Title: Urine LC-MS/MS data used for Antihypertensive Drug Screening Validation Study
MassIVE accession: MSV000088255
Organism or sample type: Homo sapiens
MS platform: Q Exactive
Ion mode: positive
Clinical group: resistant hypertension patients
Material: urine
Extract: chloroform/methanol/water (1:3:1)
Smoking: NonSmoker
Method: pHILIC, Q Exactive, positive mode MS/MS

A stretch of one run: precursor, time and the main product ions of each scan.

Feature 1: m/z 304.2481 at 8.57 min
53.0023;6.2 / 55.0544;11.0 / 69.0701;82.9 / 83.0852;4.5 / 111.1165;100.0 / 199.1679;14.9 / 292.3103;1.1

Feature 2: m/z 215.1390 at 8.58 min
70.0651;11.6 / 72.0806;100.0 / 84.0810;2.1 / 116.0700;1.3 / 215.1400;12.5

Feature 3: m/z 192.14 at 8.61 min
69.0694;4.5 / 86.0599;100.0 / 87.0635;92.4 / 97.0649;4.1 / 105.1316;5.2 / 128.0714;4.5 / 146.0805;8.9 / 147.0854;21.2 / 168.9165;4.6

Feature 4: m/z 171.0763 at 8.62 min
54.0339;1.3 / 68.0494;6.2 / 81.0449;4.2 / 95.0603;43.1 / 96.0677;92.5 / 97.0759;15.7 / 125.0707;48.7 / 125.1079;5.6 / 171.0755;100.0

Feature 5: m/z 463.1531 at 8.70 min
56.0500;7.9 / 57.0576;18.1 / 72.0806;100.0 / 115.0543;1.3 / 170.0591;1.5 / 182.0597;1.3 / 186.0381;6.8 / 214.0308;59.1 / 256.0805;4.3 / 463.1538;4.7

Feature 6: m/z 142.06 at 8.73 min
54.0339;1.7 / 55.0373;1.5 / 68.0498;3.4 / 69.0527;5.1 / 82.0289;2.4 / 95.0603;22.8 / 96.0577;13.9 / 96.0640;100.0

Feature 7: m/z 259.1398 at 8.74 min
50.0682;1.2 / 60.9174;1.2 / 68.9846;1.2 / 84.0809;47.3 / 86.0718;1.6 / 106.9523;1.5 / 114.0656;100.0 / 146.0818;81.9 / 214.0905;3.3

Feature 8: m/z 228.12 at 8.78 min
70.0650;1.8 / 72.0446;1.6 / 72.0805;1.4 / 86.0712;4.4 / 87.0751;1.8 / 114.0658;100.0 / 115.0625;14.6 / 115.0696;78.4

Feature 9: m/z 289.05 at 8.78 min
62.9291;48.5 / 71.0606;2.4 / 72.0805;2.3 / 109.9657;2.7 / 112.0511;6.3 / 114.0658;1.7 / 122.9619;19.4 / 123.9823;9.1 / 136.9774;2.1 / 151.9772;4.8 / 166.0043;5.2 / 193.9985;100.0 / 217.0135;11.7 / 289.0482;67.9

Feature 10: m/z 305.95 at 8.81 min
62.9294;53.3 / 80.9397;1.6 / 112.0500;1.7 / 122.9614;14.7 / 123.9819;9.7 / 169.8722;1.9 / 175.9880;1.7 / 187.8830;45.7 / 193.9981;100.0 / 210.9000;3.0 / 217.0138;13.3 / 264.9201;1.8 / 282.9289;83.5 / 305.9461;16.4

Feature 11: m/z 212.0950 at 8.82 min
53.0024;2.4 / 58.0653;16.2 / 59.0494;2.7 / 70.0650;1.1 / 72.0807;12.5 / 88.0757;4.3 / 90.0914;8.9 / 96.0685;0.8 / 123.0111;14.1 / 141.0213;1.0 / 150.1022;0.9 / 168.0684;3.9 / 171.0756;0.9 / 212.0962;100.0

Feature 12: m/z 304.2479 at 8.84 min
53.0024;7.0 / 55.0545;12.7 / 63.0470;1.1 / 69.0287;1.1 / 69.0702;76.8 / 83.0852;1.9 / 85.1091;1.1 / 91.0536;1.2 / 111.1166;100.0 / 139.9332;1.3 / 155.1903;1.6 / 199.1693;12.7 / 209.2109;1.3 / 270.1494;1.4

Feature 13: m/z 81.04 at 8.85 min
53.9979;32.5 / 54.0340;100.0

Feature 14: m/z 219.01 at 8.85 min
64.9275;51.0 / 71.0606;2.4 / 74.0965;4.5 / 85.0287;10.5 / 86.0316;7.1 / 112.0498;3.8 / 123.9650;2.4 / 124.9593;15.2 / 125.9802;7.7 / 146.0806;2.6 / 153.9763;2.5 / 168.0020;2.6 / 195.9971;100.0 / 219.0136;15.7

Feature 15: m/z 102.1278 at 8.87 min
57.0452;1.2 / 58.0653;16.3 / 59.0606;1.0 / 60.0444;0.8 / 61.0398;0.6 / 72.0806;3.9 / 74.0965;20.9 / 102.1273;100.0

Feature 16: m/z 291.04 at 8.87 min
64.9272;50.6 / 71.0601;2.7 / 111.9645;2.9 / 112.0502;5.4 / 123.9637;2.3 / 124.9595;21.0 / 125.9806;9.2 / 138.9744;3.2 / 153.9747;4.5 / 168.0016;3.6 / 177.9857;4.7 / 195.9974;100.0 / 219.0139;11.4 / 291.0442;53.8

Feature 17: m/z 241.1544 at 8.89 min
58.0653;31.5 / 70.0651;8.2 / 81.0330;0.6 / 84.0804;12.7 / 98.0962;1.9 / 126.0542;0.8 / 128.1074;4.0 / 144.1014;0.7 / 168.1012;0.8 / 196.0969;4.8 / 213.1607;0.5 / 241.1535;100.0

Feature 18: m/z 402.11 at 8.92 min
62.9295;44.4 / 71.0606;1.4 / 104.9510;1.2 / 109.9657;2.2 / 112.0512;6.3 / 121.9669;2.1 / 122.9616;15.8 / 123.9820;9.5 / 151.9772;1.6 / 166.0043;1.7 / 175.9881;4.3 / 193.9982;93.1 / 217.0139;10.6 / 289.0479;100.0

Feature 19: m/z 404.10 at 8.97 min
62.9294;2.5 / 64.9275;40.4 / 71.0606;2.2 / 112.0500;6.8 / 124.9591;17.3 / 125.9804;7.4 / 138.9757;2.6 / 153.9744;2.7 / 168.0020;3.2 / 177.9867;3.1 / 193.9985;3.8 / 195.9968;86.1 / 219.0139;9.4 / 291.0437;100.0

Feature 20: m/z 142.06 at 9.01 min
54.0342;2.5 / 55.0373;2.3 / 68.0497;1.5 / 69.0530;7.9 / 81.0447;1.5 / 82.0477;1.3 / 95.0601;20.0 / 96.0577;16.5 / 96.0635;100.0 / 97.0657;9.9 / 97.0718;71.0 / 98.0740;1.3 / 98.0795;7.9 / 124.0590;12.4

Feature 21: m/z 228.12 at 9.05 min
86.0711;4.3 / 87.0750;1.1 / 114.0656;100.0 / 115.0625;13.4 / 115.0695;78.9

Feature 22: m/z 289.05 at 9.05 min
62.9291;43.2 / 71.0600;3.2 / 109.9657;3.0 / 112.0502;6.2 / 121.9655;1.1 / 122.9619;14.1 / 123.9820;8.3 / 136.9773;1.3 / 151.9771;4.4 / 166.0042;2.6 / 175.9880;3.3 / 193.9985;100.0 / 217.0138;7.0 / 289.0481;53.2

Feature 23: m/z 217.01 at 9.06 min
62.9291;45.7 / 71.0600;1.9 / 109.9659;3.0 / 112.0501;4.1 / 121.9657;2.5 / 122.9618;14.6 / 123.9820;8.1 / 136.9773;1.7 / 145.9767;1.6 / 151.9774;3.0 / 166.0042;2.3 / 175.9873;3.4 / 193.9984;100.0

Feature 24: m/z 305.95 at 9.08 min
62.9295;56.5 / 112.0500;6.8 / 121.9656;1.8 / 122.9616;17.3 / 123.9815;7.7 / 136.9774;2.6 / 175.9881;1.8 / 187.8830;43.8 / 193.9982;100.0 / 210.9001;5.1 / 217.0143;12.1 / 264.9202;2.5 / 282.9291;92.2 / 305.9464;14.8

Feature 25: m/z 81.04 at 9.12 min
53.9978;30.6 / 54.0343;100.0

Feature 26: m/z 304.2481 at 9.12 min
53.0027;6.7 / 55.0544;11.3 / 69.0700;82.5 / 71.0493;1.1 / 83.0859;4.3 / 111.1164;100.0 / 199.1683;10.7

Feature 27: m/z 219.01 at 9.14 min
64.9275;50.3 / 71.0601;1.3 / 111.9645;2.9 / 112.0500;3.0 / 124.9592;12.8 / 125.9805;6.1 / 138.9757;1.1 / 153.9744;1.4 / 177.9867;3.5 / 195.9971;100.0 / 219.0132;16.9

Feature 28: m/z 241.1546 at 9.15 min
58.0653;34.7 / 70.0652;7.1 / 74.0965;0.7 / 81.0337;1.0 / 82.0653;2.2 / 84.0804;15.8 / 98.0962;3.1 / 116.0700;0.7 / 128.1072;3.5 / 168.1012;2.1 / 171.1137;1.0 / 195.0768;3.6 / 196.0964;6.4 / 241.1535;100.0

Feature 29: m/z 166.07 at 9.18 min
53.0390;3.1 / 57.0447;2.6 / 79.0539;3.1 / 91.0542;3.4 / 93.0703;4.9 / 94.0399;2.3 / 103.0537;29.7 / 107.0489;2.7 / 120.0803;100.0 / 124.0503;4.0 / 124.0872;3.4 / 128.0450;3.8 / 149.0458;4.9 / 166.0732;51.1

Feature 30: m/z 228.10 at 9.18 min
83.0607;4.5 / 86.0711;4.0 / 87.0742;1.8 / 93.0445;3.1 / 110.0718;17.5 / 114.0657;100.0 / 115.0625;13.9 / 115.0695;87.1 / 156.0759;6.0 / 182.0924;3.7 / 228.0975;4.3
